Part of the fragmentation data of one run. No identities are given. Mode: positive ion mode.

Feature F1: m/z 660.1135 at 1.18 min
454.0644   16; 453.0603   96; 282.0282   92; 264.0177   100; 238.0383   6; 226.2506   4; 86.0965   6; 86.0270   4; 84.0807   4; 55.8932   3

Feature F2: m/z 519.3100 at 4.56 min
519.3132   100; 448.2960   9; 447.2931   93; 148.0037   4; 86.0964   2; 72.0809   3

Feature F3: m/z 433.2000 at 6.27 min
433.2028   100; 415.1937   18; 273.7726   4; 238.0834   4; 228.9786   6; 210.9677   18; 192.9572   6; 190.9632   22; 172.9524   86; 154.9416   49; 136.9308   7; 69.0518   4; 52.9312   3

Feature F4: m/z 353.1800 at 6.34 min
353.1778   100; 345.3495   3; 335.1670   65; 333.1505   37; 331.1350   5; 251.0736   3; 195.8976   3; 194.1019   3; 180.2066   3; 129.9703   3; 87.1018   2; 72.9372   3; 55.9349   5; 51.0552   3

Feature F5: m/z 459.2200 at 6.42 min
459.2151   83; 441.2087   42; 417.2349   5; 313.2705   5; 228.9786   8; 210.9675   5; 190.9632   27; 172.9525   100; 169.0540   4; 154.9415   48; 146.9817   16; 136.9309   19; 58.0213   3

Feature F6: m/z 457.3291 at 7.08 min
457.3279   100; 446.8567   3; 373.1964   3; 322.2803   17; 321.2766   44; 278.7023   3; 205.1579   3; 169.0259   3; 131.9238   3; 115.0365   11; 84.0168   3

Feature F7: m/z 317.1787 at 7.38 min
317.1784   100; 282.2029   6; 267.2540   5; 240.0138   6; 131.0858   9; 96.9651   5; 56.9653   7; 50.9041   4

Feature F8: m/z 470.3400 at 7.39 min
470.3369   100; 322.2806   2; 321.2765   54; 213.0885   4; 155.0104   1; 90.9770   1; 89.0598   1; 81.0700   1

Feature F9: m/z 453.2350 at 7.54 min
453.2358   100; 422.2131   8; 421.2092   74; 196.9950   8; 156.9638   37; 124.9375   27; 115.0365   3; 62.9821   53

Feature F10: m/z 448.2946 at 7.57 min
448.2944   100; 361.7983   6; 322.3461   6; 299.2344   54; 254.9380   7; 186.9674   39; 183.0428   53; 155.0106   48; 98.9841   11; 89.0596   6

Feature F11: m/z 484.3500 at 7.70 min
484.3513   100; 349.2096   5; 321.2762   52; 115.0367   6

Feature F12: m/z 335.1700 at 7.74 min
335.1666   100; 333.1505   34; 332.1406   2; 331.1356   14; 329.1222   2; 283.1142   2; 281.0988   3; 255.0668   5; 241.0511   2; 237.0576   6; 165.9711   2; 146.9742   2; 108.9580   2; 90.9476   8; 81.0700   2; 72.9373   11; 71.9293   2; 55.9349   11

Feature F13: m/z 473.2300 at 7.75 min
473.2337   31; 242.9909   7; 204.9786   31; 201.8398   7; 186.9679   100; 183.0425   7; 168.9571   30; 155.0105   15; 150.9471   8; 137.0000   13; 134.0230   7; 98.9843   15; 95.0852   9; 90.9768   38

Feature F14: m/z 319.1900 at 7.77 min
319.1936   100; 307.1945   5; 227.8967   5; 207.1158   5; 117.0997   4; 56.9653   4

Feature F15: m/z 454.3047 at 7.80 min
454.3046   100; 422.2104   8; 421.2094   14; 319.2600   17; 169.0266   2; 158.0338   10; 156.9636   10; 155.0106   3; 124.9371   7; 115.0364   9; 90.9764   2; 89.0599   1; 69.9612   1; 62.9821   10

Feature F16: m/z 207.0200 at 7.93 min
188.9736   2; 184.0017   13; 165.9903   3; 165.9762   3; 149.0570   3; 133.9747   36; 131.9748   3; 116.9725   4; 115.9641   100; 113.9634   4; 108.0101   3; 101.0458   2; 57.0351   2

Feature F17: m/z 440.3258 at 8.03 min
440.3262   100; 395.3047   1; 307.8299   1; 305.2818   9; 274.3319   1; 199.0730   2; 193.9203   1; 160.0504   1; 158.0341   16; 155.0101   1

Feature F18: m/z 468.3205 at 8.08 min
468.3200   100; 319.2603   15; 295.3197   2; 213.0880   3; 172.0496   9; 155.0098   2; 98.9836   1; 80.8898   1; 74.0326   1; 62.9820   2

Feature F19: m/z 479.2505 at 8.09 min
479.2509   100; 448.2285   5; 447.2249   92; 196.9951   17; 156.9640   40; 124.9376   34; 91.9325   3; 86.0966   4; 63.9016   3; 62.9822   44; 61.9574   3

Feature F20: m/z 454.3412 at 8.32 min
454.3419   100; 306.2850   1; 305.2815   10; 222.0056   1; 218.1413   1; 213.0889   1; 172.0493   16; 115.0364   2; 95.0852   1; 92.8975   1; 90.9295   1; 85.0277   1; 62.9823   1

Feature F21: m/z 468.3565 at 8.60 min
468.3574   100; 465.1241   2; 404.2918   2; 305.2809   12; 186.0647   12; 123.1128   1; 116.8726   1; 91.9260   1; 76.0811   1; 54.9475   1

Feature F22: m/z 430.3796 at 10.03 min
430.3812   86; 403.9151   5; 226.9515   6; 205.1227   20; 167.0699   5; 165.0911   100; 164.0837   46; 90.9772   5; 64.0482   3; 51.9576   3

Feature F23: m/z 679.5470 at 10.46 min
679.5466   100; 592.6674   7; 400.3783   5; 392.9652   5; 244.0503   5; 141.1270   6; 120.9254   5; 94.0669   5; 59.0496   22

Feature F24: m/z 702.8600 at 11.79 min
362.9260   12; 294.9390   4; 226.9515   100; 158.9641   54; 90.9766   51

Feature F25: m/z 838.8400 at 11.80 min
430.9133   11; 362.9263   17; 294.9384   6; 226.9516   100; 158.9642   55; 90.9766   42

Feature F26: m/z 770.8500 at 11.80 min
430.9126   5; 362.9267   14; 294.9394   2; 226.9515   100; 158.9640   52; 90.9766   47

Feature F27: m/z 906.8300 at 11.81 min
774.3016   8; 672.4021   7; 636.5089   7; 497.7025   7; 409.7236   7; 362.9279   8; 353.7687   7; 339.9122   7; 317.1996   8; 298.0342   7; 243.2097   7; 226.9515   100; 158.9640   47; 105.9046   6; 90.9768   39; 78.9005   6; 72.9324   6; 54.0481   5

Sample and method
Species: Mus musculus
Mass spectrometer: Q Exactive
Material: caecum
Method: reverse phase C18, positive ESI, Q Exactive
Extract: methanol-water (1:1)
Dataset: ABX 3D Mouse Plates 1-16
Accession: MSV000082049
